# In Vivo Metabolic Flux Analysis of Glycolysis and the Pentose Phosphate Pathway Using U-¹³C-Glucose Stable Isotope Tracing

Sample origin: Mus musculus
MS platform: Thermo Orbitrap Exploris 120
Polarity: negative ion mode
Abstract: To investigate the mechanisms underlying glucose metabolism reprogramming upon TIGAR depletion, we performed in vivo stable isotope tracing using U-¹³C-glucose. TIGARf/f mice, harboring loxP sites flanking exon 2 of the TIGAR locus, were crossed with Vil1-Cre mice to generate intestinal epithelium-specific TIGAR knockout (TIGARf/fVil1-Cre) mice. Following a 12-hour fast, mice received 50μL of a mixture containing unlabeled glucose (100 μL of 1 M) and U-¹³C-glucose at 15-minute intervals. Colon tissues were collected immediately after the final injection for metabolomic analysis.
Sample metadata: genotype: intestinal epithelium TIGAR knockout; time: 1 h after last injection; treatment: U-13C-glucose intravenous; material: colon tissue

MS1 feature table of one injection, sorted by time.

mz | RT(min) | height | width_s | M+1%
272.732 | 5.20 | 4.1e5 | 2 | -
548.073 | 5.20 | 3.4e5 | 1 | -
881.066 | 5.20 | 9.3e5 | 2 | -
158.939 | 5.20 | 6.0e5 | 3 | -
112.012 | 5.20 | 5.4e5 | 7 | -
75.009 | 5.20 | 5.3e5 | 5 | -
173.009 | 5.20 | 5.0e5 | 15 | -
209.030 | 5.20 | 4.1e5 | 5 | -
859.084 | 5.21 | 1.3e6 | 2 | -
179.056 | 5.21 | 9.9e5 | 7 | -
351.015 | 5.21 | 8.8e5 | 3 | -
876.149 | 5.21 | 2.8e5 | 3 | -
113.015 | 5.21 | 2.8e5 | 1 | -
298.130 | 5.21 | 2.1e5 | 5 | -
865.092 | 5.21 | 1.1e6 | 2 | 32
90.047 | 5.21 | 4.4e5 | 2 | -
625.060 | 5.21 | 3.6e5 | 2 | -
606.921 | 5.21 | 3.2e5 | 1 | -
608.150 | 5.21 | 6.7e5 | 4 | -
135.040 | 5.21 | 6.6e5 | 2 | -
85.004 | 5.21 | 4.3e5 | 4 | -
450.941 | 5.21 | 3.1e5 | 1 | -
543.133 | 5.21 | 2.6e5 | 1 | -
279.233 | 5.21 | 2.6e5 | 2 | -
428.057 | 5.22 | 2.1e6 | 2 | 24
100.934 | 5.22 | 1.6e6 | 1 | -
278.034 | 5.22 | 6.2e5 | 4 | -
724.085 | 5.22 | 3.1e5 | 1 | -
266.940 | 5.22 | 2.7e5 | 2 | -
117.010 | 5.22 | 2.6e5 | 1 | -
115.921 | 5.22 | 1.3e6 | 1 | -
114.020 | 5.22 | 1.1e6 | 2 | -
116.929 | 5.22 | 1.0e6 | 7 | -
444.031 | 5.22 | 7.0e5 | 2 | 27
116.007 | 5.22 | 6.0e5 | 5 | -
84.939 | 5.22 | 3.9e5 | 4 | -
602.104 | 5.22 | 3.8e5 | 5 | -
384.971 | 5.22 | 2.4e5 | 12 | -
269.088 | 5.22 | 2.1e5 | 3 | -
231.062 | 5.23 | 1.8e6 | 2 | 12
